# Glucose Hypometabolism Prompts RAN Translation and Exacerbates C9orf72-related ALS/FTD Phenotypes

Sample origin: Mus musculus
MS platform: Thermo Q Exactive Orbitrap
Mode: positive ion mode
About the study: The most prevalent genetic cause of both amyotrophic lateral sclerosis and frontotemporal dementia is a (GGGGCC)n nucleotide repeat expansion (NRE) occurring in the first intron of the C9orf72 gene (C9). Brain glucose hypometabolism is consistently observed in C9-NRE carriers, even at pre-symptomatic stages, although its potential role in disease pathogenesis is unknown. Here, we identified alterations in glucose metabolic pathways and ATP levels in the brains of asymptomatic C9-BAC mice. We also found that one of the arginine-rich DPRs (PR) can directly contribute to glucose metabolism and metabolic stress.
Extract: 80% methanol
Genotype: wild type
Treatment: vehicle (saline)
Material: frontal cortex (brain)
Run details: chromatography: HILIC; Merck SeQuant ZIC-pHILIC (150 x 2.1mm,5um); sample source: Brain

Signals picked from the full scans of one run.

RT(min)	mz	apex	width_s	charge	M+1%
12.00	128.081	3.4e4	22	-	-
12.00	137.107	3.3e4	41	-	-
12.02	221.076	2.3e5	18	-	-
12.02	82.048	5.1e4	22	-	-
12.02	262.068	4.2e4	10	-	-
12.02	293.096	3.8e4	6	-	-
12.02	263.052	3.7e4	10	-	-
12.02	133.076	3.5e4	72	-	-
12.02	161.091	3.3e4	18	-	-
12.02	100.039	2.6e4	333	-	-
12.04	615.152	9.3e4	12	-	-
12.04	243.644	3.8e4	8	-	-
12.06	216.086	3.1e5	12	-	-
12.06	400.242	1.0e5	31	-	-
12.06	357.054	8.1e4	12	-	-
12.06	123.091	3.8e4	338	-	-
12.06	234.109	3.7e4	13	-	-
12.06	278.062	3.5e4	8	-	-
12.06	121.068	3.2e4	18	-	-
12.06	340.027	3.0e4	7	-	-
12.08	338.075	3.0e5	12	-	-
12.08	119.089	8.4e4	359	-	-
12.08	394.126	7.6e4	11	-	-
12.08	245.041	6.8e4	10	-	-
12.08	160.096	5.9e4	19	-	-
12.08	255.100	5.4e4	7	-	-
12.08	588.084	5.0e4	11	-	-
12.08	245.076	4.4e4	8	-	-
12.08	874.093	4.3e4	8	-	-
12.08	206.077	3.9e4	19	-	-
12.08	147.082	3.5e4	8	-	-
12.08	710.219	3.4e4	9	-	-
12.10	263.086	1.1e5	13	-	-
12.10	285.068	8.5e4	10	-	-
12.10	346.039	7.1e4	12	-	-
12.10	140.070	4.5e4	59	-	-
12.10	227.114	4.4e4	8	-	-
12.10	405.198	3.6e4	25	-	-
12.10	94.065	3.3e4	337	-	-
12.10	214.179	3.0e4	11	-	-
12.10	199.107	2.9e4	245	-	-
12.12	205.118	3.7e5	10	-	-
12.12	241.048	3.5e5	15	-	-
12.12	142.122	2.4e5	380	-	-
12.12	97.039	4.0e4	280	-	-
12.12	749.104	3.5e4	12	-	-
12.12	138.066	2.8e4	247	-	-
12.12	165.065	2.5e4	264	-	-
12.14	625.113	5.7e5	12	1	20
12.14	630.068	1.5e5	12	1	21
12.14	422.034	1.3e5	21	-	-
12.14	469.048	1.1e5	11	-	-
12.14	524.100	8.7e4	7	-	-
12.14	291.154	6.3e4	6	-	-
12.14	241.154	6.3e4	27	-	-
12.14	618.072	6.0e4	22	-	-
12.14	620.097	5.1e4	13	-	-
12.14	617.946	5.1e4	16	-	-
12.14	706.080	5.0e4	18	-	-
12.14	828.253	5.0e4	9	-	-
12.14	257.148	4.9e4	37	-	-
12.14	617.821	4.9e4	18	-	-
12.14	226.118	4.5e4	33	-	-
12.14	262.037	4.5e4	12	-	-
12.14	776.079	3.8e4	7	-	-
12.14	204.122	3.7e4	139	-	-
12.14	427.030	3.5e4	5	-	-
12.14	212.104	3.1e4	16	-	-
12.14	237.107	2.8e4	5	-	-
12.16	244.092	2.2e5	11	1	11
12.16	190.107	1.2e5	281	-	-
12.16	490.071	7.2e4	11	-	-
12.16	405.007	6.1e4	13	-	-
12.16	795.111	4.6e4	6	-	-
12.16	956.132	3.9e4	6	-	-
12.16	828.088	3.7e4	13	-	-
12.18	697.098	8.9e4	7	-	-
12.18	233.041	8.2e4	12	-	-
12.18	351.040	7.9e4	9	-	-
12.20	249.053	3.8e5	10	1	10
12.20	371.035	2.5e5	10	-	-
12.20	151.625	1.2e5	10	-	-
12.20	102.091	9.9e4	359	-	-
12.20	579.071	6.2e4	9	-	-
12.20	212.084	4.9e4	37	-	-
12.20	212.105	4.7e4	12	-	-
12.20	212.086	4.0e4	18	-	-
12.20	178.072	3.2e4	11	-	-
12.22	706.061	1.4e5	9	1	21
12.22	188.055	1.2e5	7	-	-
12.22	255.063	1.1e5	10	-	-
12.22	176.961	6.8e4	7	-	-
12.22	602.098	5.7e4	18	-	-
12.22	217.987	3.1e4	19	-	-
12.22	203.048	2.8e4	6	-	-
12.22	115.050	2.8e4	158	-	-
12.22	237.053	2.7e4	6	-	-
12.22	266.087	2.5e4	45	-	-
12.24	168.065	4.5e5	10	1	8
12.24	126.054	4.4e5	25	1	6
